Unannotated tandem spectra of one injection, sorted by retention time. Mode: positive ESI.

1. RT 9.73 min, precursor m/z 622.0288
91.1206 <1124>
242.9990 <1298>
243.0285 <1558>
336.8933 <1090>
377.2679 <1626>
383.3560 <1539>
407.7477 <1159>
413.9608 <1090>
443.2546 <1159>
622.0341 <10000>

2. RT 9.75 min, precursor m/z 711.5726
159.1364 <348>
275.9280 <291>
281.0473 <294>
284.3202 <257>
340.2043 <345>
385.2267 <280>
428.0041 <280>
690.0266 <253>
709.9510 <297>
711.5760 <10000>

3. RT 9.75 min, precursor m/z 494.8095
136.0548 <2260>
246.8055 <2307>
273.7916 <2837>
299.2553 <2812>
318.7930 <4448>
363.7809 <2788>
363.8083 <2284>
453.7840 <2428>
471.7968 <8652>
489.8121 <10000>

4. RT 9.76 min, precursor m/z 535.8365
98.9806 <3091>
281.2939 <3455>
282.2766 <6143>
318.7884 <8081>
336.8004 <3677>
363.7996 <6826>
408.7957 <4868>
453.7794 <3596>
471.7963 <6143>
489.8036 <10000>

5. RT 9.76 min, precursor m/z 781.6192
183.0281 <452>
267.0144 <696>
281.0404 <439>
282.9975 <439>
309.0321 <574>
561.9613 <555>
587.5583 <592>
683.0020 <488>
723.4623 <458>
781.6212 <10000>

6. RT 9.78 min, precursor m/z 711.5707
163.1148 <275>
295.3182 <298>
425.9163 <324>
526.9785 <279>
551.3165 <272>
591.1589 <380>
653.4255 <283>
691.5357 <264>
708.6088 <272>
711.5684 <10000>

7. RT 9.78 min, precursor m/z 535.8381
262.8578 <2288>
274.8029 <2656>
282.2773 <6616>
317.7935 <2018>
318.7932 <4478>
363.7859 <4539>
408.7866 <4121>
453.7823 <2891>
471.7851 <2939>
489.8051 <10000>

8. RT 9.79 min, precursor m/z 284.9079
215.8874 <2593>
217.8929 <906>
228.1194 <1033>
233.8993 <1368>
243.8817 <7651>
244.8831 <1387>
245.8707 <1169>
261.8911 <10000>
263.8922 <1387>
279.9005 <2175>

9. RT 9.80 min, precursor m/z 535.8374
246.8041 <2219>
274.8035 <2566>
318.7885 <5796>
363.7879 <6133>
404.8164 <2510>
408.7875 <4341>
453.7845 <2274>
471.7958 <3911>
489.8025 <10000>
490.8074 <3135>

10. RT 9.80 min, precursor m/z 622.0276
187.9503 <1581>
241.0235 <1274>
341.0380 <1113>
347.2215 <1274>
394.9374 <1210>
407.2585 <1194>
437.2935 <1854>
541.0256 <1177>
579.9830 <1226>
622.0240 <10000>

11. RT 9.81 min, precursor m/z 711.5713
121.0647 <1046>
203.0658 <1779>
300.9728 <1211>
370.2405 <1136>
541.8608 <1644>
631.9629 <1256>
655.6260 <1271>
666.7012 <1061>
692.6541 <1181>
711.5742 <10000>

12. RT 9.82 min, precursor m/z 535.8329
246.8027 <3599>
282.2751 <5093>
318.7939 <5000>
336.8030 <4299>
363.7910 <3484>
426.7926 <2935>
453.7850 <5493>
471.7965 <4033>
487.8057 <4431>
489.8043 <10000>

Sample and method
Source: Homo sapiens
Acquired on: maXis
Preparation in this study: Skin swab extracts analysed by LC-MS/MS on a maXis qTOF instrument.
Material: skin swab extract
Project: skin swabs
